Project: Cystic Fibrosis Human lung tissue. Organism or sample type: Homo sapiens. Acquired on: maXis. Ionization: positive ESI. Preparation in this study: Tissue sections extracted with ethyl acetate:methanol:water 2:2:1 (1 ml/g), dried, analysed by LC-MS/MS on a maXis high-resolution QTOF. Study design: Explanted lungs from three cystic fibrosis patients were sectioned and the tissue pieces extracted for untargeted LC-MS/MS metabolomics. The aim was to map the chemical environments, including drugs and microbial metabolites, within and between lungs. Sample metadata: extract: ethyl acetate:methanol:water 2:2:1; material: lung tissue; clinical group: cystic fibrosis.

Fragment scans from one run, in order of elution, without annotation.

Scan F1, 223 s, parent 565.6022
(565.6024 | 100)|(129.1026 | 20)|(240.1334 | 14)|(226.1192 | 14)|(344.1288 | 12)|(409.2058 | 11)|(215.1357 | 9)|(139.0813 | 8)|(213.0854 | 7)|(387.1960 | 6)|(304.1555 | 6)|(219.0788 | 6)|(244.1264 | 5)|(383.1970 | 5)|(562.2828 | 5)|(410.2009 | 4)|(171.0737 | 4)|(197.1272 | 4)|(318.1024 | 4)|(262.1379 | 4)|(355.1603 | 4)|(175.0883 | 4)|(258.1419 | 4)|(241.1366 | 4)|(225.1246 | 4)|(345.1227 | 4)|(201.0842 | 4)|(520.2363 | 3)

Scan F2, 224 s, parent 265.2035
(265.2036 | 100)|(244.1796 | 39)|(235.1735 | 13)|(198.1548 | 12)|(207.1597 | 5)|(206.1701 | 5)|(256.1979 | 4)|(159.0910 | 4)|(188.0704 | 3)|(205.1627 | 3)|(245.1827 | 3)|(146.0593 | 2)|(214.1672 | 2)|(215.1774 | 2)|(201.1003 | 2)|(145.1000 | 2)|(157.0987 | 2)|(173.1309 | 1)|(126.0913 | 1)|(247.1077 | 1)|(130.0667 | 1)|(176.1440 | 1)|(100.0755 | 1)|(205.0967 | 1)|(147.1167 | 1)|(131.0874 | 1)|(170.0583 | 1)|(105.0700 | 1)

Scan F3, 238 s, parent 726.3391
(726.3379 | 100)|(129.1019 | 51)|(226.1170 | 15)|(294.1790 | 15)|(240.1331 | 13)|(244.1345 | 13)|(544.2111 | 11)|(130.1056 | 10)|(604.3024 | 9)|(213.0864 | 9)|(672.2924 | 8)|(423.2138 | 7)|(545.2147 | 7)|(243.1342 | 6)|(217.1225 | 6)|(373.1781 | 5)|(537.3109 | 5)

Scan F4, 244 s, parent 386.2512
(386.2500 | 100)|(158.1194 | 8)|(116.1065 | 5)

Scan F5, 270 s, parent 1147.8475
(167.0851 | 100)|(228.1379 | 40)|(168.0883 | 17)|(921.9962 | 9)|(152.0581 | 5)

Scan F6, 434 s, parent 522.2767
(184.0724 | 100)|(520.3377 | 34)|(124.9983 | 7)|(185.0768 | 7)|(337.2714 | 6)|(186.0747 | 5)|(503.3257 | 5)|(104.1050 | 4)|(350.2675 | 4)

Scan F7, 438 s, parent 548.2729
(184.0727 | 100)|(545.3447 | 48)|(185.0765 | 28)|(546.3401 | 20)|(186.0757 | 8)|(124.9996 | 8)|(546.2618 | 8)|(548.2793 | 7)|(167.9798 | 7)|(505.2277 | 6)|(544.3442 | 5)

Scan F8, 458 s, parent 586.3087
(518.3237 | 100)|(459.2477 | 33)|(519.3254 | 25)|(104.1078 | 18)|(146.9807 | 12)|(313.2687 | 9)|(586.3073 | 8)|(437.2050 | 8)|(460.2505 | 6)|(520.3206 | 5)

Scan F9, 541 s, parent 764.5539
(184.0734 | 100)|(627.5267 | 8)|(146.9814 | 6)|(760.5840 | 5)

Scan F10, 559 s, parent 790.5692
(184.0738 | 100)|(790.5659 | 29)|(603.5269 | 17)|(146.9841 | 14)|(604.5352 | 8)|(185.0781 | 7)|(786.5848 | 6)|(787.6774 | 5)|(731.4935 | 5)|(166.0624 | 5)|(586.5110 | 5)|(125.0001 | 5)|(607.5069 | 4)|(787.5850 | 4)

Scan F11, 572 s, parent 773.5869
(184.0735 | 100)|(769.5930 | 23)|(185.0762 | 16)|(770.5844 | 13)|(773.5917 | 13)|(771.5934 | 9)|(124.9992 | 8)|(146.9789 | 7)

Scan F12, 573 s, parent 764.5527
(184.0735 | 100)|(146.9835 | 10)|(764.5568 | 9)|(760.5792 | 5)|(577.5068 | 5)|(185.0755 | 4)|(762.5146 | 4)|(124.9969 | 4)|(378.3326 | 4)|(761.5942 | 4)
